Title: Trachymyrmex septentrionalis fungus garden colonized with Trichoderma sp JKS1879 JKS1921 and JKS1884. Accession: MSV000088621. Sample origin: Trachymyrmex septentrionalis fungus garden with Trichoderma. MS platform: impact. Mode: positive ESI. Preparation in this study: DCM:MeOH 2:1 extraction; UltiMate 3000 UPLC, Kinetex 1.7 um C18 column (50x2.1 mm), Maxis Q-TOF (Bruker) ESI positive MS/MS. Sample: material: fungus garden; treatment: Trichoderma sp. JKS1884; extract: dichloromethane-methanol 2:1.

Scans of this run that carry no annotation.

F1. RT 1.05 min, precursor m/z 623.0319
strong (>30%): 623.0327 558.0159 540.0063 477.9885
medium (5-30%): 541.0089 475.9910 457.9836 455.9869 415.9717 413.9755 393.9688 351.9604 331.9532 289.9429

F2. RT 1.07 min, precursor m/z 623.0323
strong (>30%): 623.0327 558.0157 540.0056 477.9885
medium (5-30%): 541.0089 475.9940 457.9834 455.9878 415.9723 413.9762 393.9701 351.9597 331.9532 289.9427

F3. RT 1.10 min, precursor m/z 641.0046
strong (>30%): 602.0229
medium (5-30%): 604.0266 603.0352 582.0196 567.0999 540.9830 519.0142 394.0245 386.1601 347.0969 332.9056 276.0955 252.9372 242.0565

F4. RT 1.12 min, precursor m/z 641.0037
strong (>30%): 602.0255
medium (5-30%): 640.9946 622.0365 603.0242 582.0180 540.0093 478.0009 453.2909 378.1711 365.1907 294.0359 188.0159
weak (<5%): 455.9907

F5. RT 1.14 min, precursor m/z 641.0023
strong (>30%): 602.0241
medium (5-30%): 637.9911 603.0291 601.9550 581.9860 539.9996 517.9988 514.2134 513.1130 478.9963 455.9832 394.9550 327.0958 324.0380

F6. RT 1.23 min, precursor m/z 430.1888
strong (>30%): 221.0811 203.0725
medium (5-30%): 245.1174 235.1389 222.0861 217.1229 204.0788 203.1053 201.1185 199.1158 177.0947 175.0755 165.0737 131.0869

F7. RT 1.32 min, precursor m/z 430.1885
strong (>30%): 245.1187 221.0823 203.0718
medium (5-30%): 263.1243 235.1371 227.1053 222.0866 217.1241 203.1040 199.1142 175.0783 173.1352 171.1172 131.0899

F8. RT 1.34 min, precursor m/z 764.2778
strong (>30%): 764.2740
medium (5-30%): 737.2771 721.9672 705.9837 695.9719 677.9529 602.0237 241.9454 241.0945 180.0274 140.0742
weak (<5%): 455.9876 387.1173 375.1724

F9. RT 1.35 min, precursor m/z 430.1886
strong (>30%): 221.0820 217.1221
medium (5-30%): 263.1216 245.1188 222.0857 221.1190 203.1144 203.0709 199.1131 189.1283 181.1050 175.0786 149.0987 131.0878

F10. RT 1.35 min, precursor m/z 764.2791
strong (>30%): 764.2847
medium (5-30%): 739.9727 721.9658 685.9800 643.9876 622.0326 602.0257 513.9475 460.0392 362.1644 140.0711
weak (<5%): 695.9674 299.1819 206.0568

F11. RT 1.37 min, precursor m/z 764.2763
strong (>30%): 764.2798
medium (5-30%): 762.2471 746.2618 739.9573 734.2693 705.9836 695.9778 677.9572 622.0377 602.0269 219.0811 199.1524 189.0572 170.0390

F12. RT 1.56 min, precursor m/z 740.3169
strong (>30%): 740.3230
medium (5-30%): 723.3105 695.9348 682.3169 681.3057 622.0196 537.2330 534.9117 514.0742 416.9911 397.1490 396.1188 283.0677 278.0337

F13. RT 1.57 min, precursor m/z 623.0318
strong (>30%): 623.0322 558.0169 540.0059 477.9887
medium (5-30%): 541.0089 475.9928 457.9835 455.9858 415.9733 413.9765 393.9698 351.9591 331.9534 289.9432

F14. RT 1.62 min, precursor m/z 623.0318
strong (>30%): 623.0322 558.0172 540.0058 477.9894
medium (5-30%): 541.0085 475.9931 457.9835 455.9873 415.9724 413.9768 393.9701 351.9602 331.9531 289.9435

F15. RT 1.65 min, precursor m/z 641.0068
strong (>30%): 602.0247
medium (5-30%): 641.0067 603.0358 582.0122 540.9956 517.9929 455.9745 441.9746 435.9960 351.9613 262.0402 243.0570 235.9847 235.1133

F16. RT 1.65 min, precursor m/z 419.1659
strong (>30%): 242.0636 224.0547 196.0643
medium (5-30%): 287.0896 270.1437 270.0639 251.0702 214.0714 208.0650 206.0432 178.0527 170.0471 130.0936 116.0782

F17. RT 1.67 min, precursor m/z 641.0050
strong (>30%): 602.0245
medium (5-30%): 641.0068 622.0515 619.9891 603.0367 582.0125 581.6362 540.0005 518.0027 419.4440 393.9842 310.9999 238.1394 210.1177

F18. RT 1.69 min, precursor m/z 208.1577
strong (>30%): 175.1216 100.1181
medium (5-30%): 201.0976 176.9866 167.0940 158.0964 155.0872 140.0863 130.1016 125.9917 116.0739 116.0581 107.0767 100.0974

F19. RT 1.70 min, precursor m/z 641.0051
strong (>30%): 602.0222
medium (5-30%): 641.0026 637.9825 622.0417 603.0180 582.0167 563.0121 518.0009 517.9171 281.0959 256.0721
weak (<5%): 601.8551 310.0797 298.0551

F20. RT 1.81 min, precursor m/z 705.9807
strong (>30%): 705.9835 644.0102
medium (5-30%): 684.0675 677.9847 645.0261 618.1260 603.0109 602.0235 582.0093 457.0620 375.1137 314.0396 273.1109 231.1914

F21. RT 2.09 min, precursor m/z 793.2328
strong (>30%): 793.2312
medium (5-30%): 791.2513 776.2108 729.9479 649.1696 640.2360 602.0173 456.1042 350.0362 336.1252 318.0815 287.0504 275.9760 164.0193

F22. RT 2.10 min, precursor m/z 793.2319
strong (>30%): 793.2329
medium (5-30%): 791.2484 790.2117 729.9311 643.1888 639.4677 602.0151 488.0952 287.9927 252.9353 251.0934
weak (<5%): 546.7645 285.0445 149.0726

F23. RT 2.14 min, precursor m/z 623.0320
strong (>30%): 623.0316 558.0163 540.0055 477.9881
medium (5-30%): 541.0073 475.9939 457.9828 455.9873 415.9702 413.9757 393.9691 351.9597 331.9528 289.9425

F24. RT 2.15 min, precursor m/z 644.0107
strong (>30%): 644.0095 602.0251
medium (5-30%): 617.9551 603.0336 582.0258 570.0745 538.0092 518.0051 457.9771 415.0642 368.9668 293.1507 236.8778 200.0637

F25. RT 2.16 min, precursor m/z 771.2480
strong (>30%): 771.2495 398.0852
medium (5-30%): 769.2466 754.2437 753.2415 725.2402 622.0328 600.1696 599.1570 542.1407 455.1094 382.0762 370.0897 266.0369

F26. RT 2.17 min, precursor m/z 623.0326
strong (>30%): 623.0320 558.0153 540.0062 477.9882
medium (5-30%): 541.0089 475.9922 457.9823 455.9861 415.9706 413.9764 393.9695 351.9589 331.9536 289.9420

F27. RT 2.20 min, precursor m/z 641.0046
strong (>30%): 602.0236
medium (5-30%): 641.0030 603.0267 574.5757 542.1187 540.0098 476.1499 410.1430 331.2152 256.0607 233.0619 226.0577 205.1004 182.9996

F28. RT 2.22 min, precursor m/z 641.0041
strong (>30%): 602.0231
medium (5-30%): 641.0079 603.0168 582.0204 540.0165 491.3112 412.1294 332.1156 271.0815 138.0563
weak (<5%): 533.2411 518.0250 343.0947 296.1258

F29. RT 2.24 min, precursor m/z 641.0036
strong (>30%): 602.0217
medium (5-30%): 625.2850 603.0241 540.0027 518.0043 499.1320 477.9867 476.7184 429.6857 314.1489 290.9792 205.0665 175.0518 125.9932

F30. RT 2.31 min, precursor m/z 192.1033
strong (>30%): 192.1040
medium (5-30%): 181.0761 150.0965 149.0862 134.0639
weak (<5%): 190.1156 174.1492 174.0978 173.9631 151.0943 145.0666 133.1081 108.0846 107.0752

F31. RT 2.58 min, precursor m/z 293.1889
strong (>30%): 202.1087 145.0520 102.0965
medium (5-30%): 228.1204 203.1123 193.1382 123.1198
weak (<5%): 284.1855 216.0213 200.0859 184.1668 124.1249 103.0951 99.0396

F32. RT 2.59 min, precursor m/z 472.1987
strong (>30%): 221.0817 144.0700
medium (5-30%): 245.1179 222.0857 217.1306 203.0734 201.1272 196.1127 189.1273 181.1050 178.0517 175.0749 145.0696 98.0653

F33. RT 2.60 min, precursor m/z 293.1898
strong (>30%): 202.1083 123.1212 102.0956
medium (5-30%): 249.1250 228.1244 203.1110 145.0542 128.1089
weak (<5%): 284.1894 235.0814 231.1146 184.1713 152.0469 124.1249

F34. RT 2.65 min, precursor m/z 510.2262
strong (>30%): 466.2357
medium (5-30%): 468.2343 467.2394 408.1646 407.1616 389.1469 377.1463 263.1289 245.1169 221.0819 217.1228 203.0718 145.0453 127.0360

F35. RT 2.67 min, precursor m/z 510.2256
strong (>30%): 466.2357
medium (5-30%): 468.2349 467.2385 407.1616 389.1521 263.1270 245.1184 221.0814 217.1246 203.0720 145.0455 127.0364
weak (<5%): 408.1665 111.0614

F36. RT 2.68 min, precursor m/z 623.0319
strong (>30%): 623.0319 558.0166 540.0054 477.9890
medium (5-30%): 541.0101 475.9930 457.9811 455.9863 415.9709 413.9760 393.9705 351.9578 331.9528 289.9441

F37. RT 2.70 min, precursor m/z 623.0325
strong (>30%): 623.0319 558.0161 540.0058 477.9895
medium (5-30%): 541.0094 475.9937 457.9833 455.9871 415.9721 413.9747 393.9688 351.9611 331.9537 289.9432

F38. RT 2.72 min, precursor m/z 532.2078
strong (>30%): 458.1707 445.1411 429.1447
medium (5-30%): 532.2135 459.1725 447.1376 446.1424 430.1516
weak (<5%): 488.2209 431.1448 319.1000 303.1234 201.1233

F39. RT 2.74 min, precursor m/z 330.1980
strong (>30%): 279.1446 261.1342 237.1353 166.0635 116.0760 110.0764
medium (5-30%): 238.1374 233.1388 220.1103 213.1226 209.1409 185.1642 171.1499 116.1112

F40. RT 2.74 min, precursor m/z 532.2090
strong (>30%): 445.1397
medium (5-30%): 532.2091 459.1748 458.1706 447.1387 446.1418 430.1485 429.1437
weak (<5%): 460.1731 431.1488

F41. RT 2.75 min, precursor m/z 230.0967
strong (>30%): 127.0357
medium (5-30%): 185.0899 183.0121 167.0772 151.0214 149.0798 146.0790 129.0471 129.0326 128.0376 127.0903 123.0836 115.0562 100.0287

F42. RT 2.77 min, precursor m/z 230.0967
strong (>30%): 127.0373
medium (5-30%): 192.0723 186.1100 185.1014 183.0116 163.0418 160.0840 141.0695 128.0360 118.0400 111.0561 105.0699 100.0293 97.9971

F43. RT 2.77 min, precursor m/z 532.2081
strong (>30%): 458.1694 445.1388
medium (5-30%): 459.1749 447.1393 446.1418 430.1445 429.1438
weak (<5%): 532.2031 488.2296 466.2311 460.1666

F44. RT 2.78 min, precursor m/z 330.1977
strong (>30%): 261.1356 237.1363 199.1455 173.1299 171.1507 116.1116
medium (5-30%): 279.1477 233.1418 220.1127 213.1253 185.1639 166.0647 116.0754 110.0755

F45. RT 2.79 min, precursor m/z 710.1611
strong (>30%): 185.0996
medium (5-30%): 666.1735 186.1052
weak (<5%): 668.1694 667.1756 187.0976 126.0277

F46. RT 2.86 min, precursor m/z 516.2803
strong (>30%): 236.1503
medium (5-30%): 516.2800 237.1530 221.0822
weak (<5%): 245.1157 238.1543 222.0892 217.1231 203.0709 185.1641

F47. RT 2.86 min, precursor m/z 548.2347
strong (>30%): 416.1927 221.0825
medium (5-30%): 548.2334 417.1938 398.1868 390.2017 263.1271 245.1212 222.0834 217.1240 203.0751 201.1259 199.1142
weak (<5%): 189.1300

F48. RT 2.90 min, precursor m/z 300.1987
strong (>30%): 216.1240 202.1086 143.1211 123.1213 102.0974
medium (5-30%): 245.1499 221.0813 217.1286 203.1124 189.1269 171.1176 159.0686 145.0542 99.0482

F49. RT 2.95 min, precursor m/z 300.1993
strong (>30%): 221.0817 217.1260 216.1244 202.1085 189.1254 143.1205 123.1206
medium (5-30%): 245.1153 235.1311 203.1128 203.0722 159.0675 145.0519 102.0971

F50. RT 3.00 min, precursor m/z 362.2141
strong (>30%): 201.1246 114.1324
medium (5-30%): 344.1996 271.1766 257.1599 231.1127 214.0880 202.1279 185.1024 183.1159 175.1194 171.1522 120.0850 115.1346

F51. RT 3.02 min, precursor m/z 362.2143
strong (>30%): 201.1243 114.1321
medium (5-30%): 295.1099 257.1608 233.1663 229.1178 214.0854 202.1270 185.1040 183.1150 175.1208 156.1060 120.0858 115.1362

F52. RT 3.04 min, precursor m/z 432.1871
strong (>30%): 221.0818
medium (5-30%): 263.1295 245.1145 227.1071 222.0830 217.1223 203.0722 199.1144 175.0777 171.1167 159.0850 152.0587 149.0985 145.1045

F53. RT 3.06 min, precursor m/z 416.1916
strong (>30%): 221.0808 217.1212 203.0720 138.0594
medium (5-30%): 416.1948 263.1326 245.1177 235.1340 222.0830 199.1158 189.1296 177.0953 159.0793 136.0658

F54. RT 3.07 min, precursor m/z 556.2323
strong (>30%): 556.2300 276.1014 245.1171 221.0827 217.1229 203.0713
medium (5-30%): 279.1033 263.1292 261.0930 235.1364 222.0832 200.0865 199.1121 158.0473

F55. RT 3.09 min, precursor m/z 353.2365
strong (>30%): 202.1079 120.0850 114.1320
medium (5-30%): 325.2153 288.2016 279.0743 277.1579 217.1267 203.1075 195.1493 185.1023 175.1162 165.1031 157.1356

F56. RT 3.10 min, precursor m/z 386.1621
strong (>30%): 350.1410 247.1335
medium (5-30%): 351.1432 304.1372 265.1412 248.1362 246.1487 219.1357 201.1281 191.0718 187.0773 175.0768 173.1356 131.0879

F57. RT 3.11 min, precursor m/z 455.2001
strong (>30%): 296.1116 178.0873 132.0839
medium (5-30%): 393.1740 297.1112 278.1028 228.1304 221.0852 200.1388 179.0934 175.1166 144.1054 128.0694 120.0866

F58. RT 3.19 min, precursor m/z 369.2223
strong (>30%): 114.1321
medium (5-30%): 358.2104 271.1764 231.1135 214.0869 185.1037 178.0520 175.1211 120.0852 115.1346 100.1174
weak (<5%): 302.2210 285.1933 234.1147

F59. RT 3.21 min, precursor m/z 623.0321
strong (>30%): 623.0322 558.0173 540.0062 477.9883
medium (5-30%): 541.0088 475.9922 455.9863 415.9712 413.9760 393.9702 351.9614 331.9530 322.1336 321.1311

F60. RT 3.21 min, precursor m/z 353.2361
strong (>30%): 114.1322
medium (5-30%): 288.2032 277.1577 249.1600 185.1040 175.1214 136.0792 115.1346 100.1177
weak (<5%): 302.2197 271.1768 158.1213 130.1243 120.0852
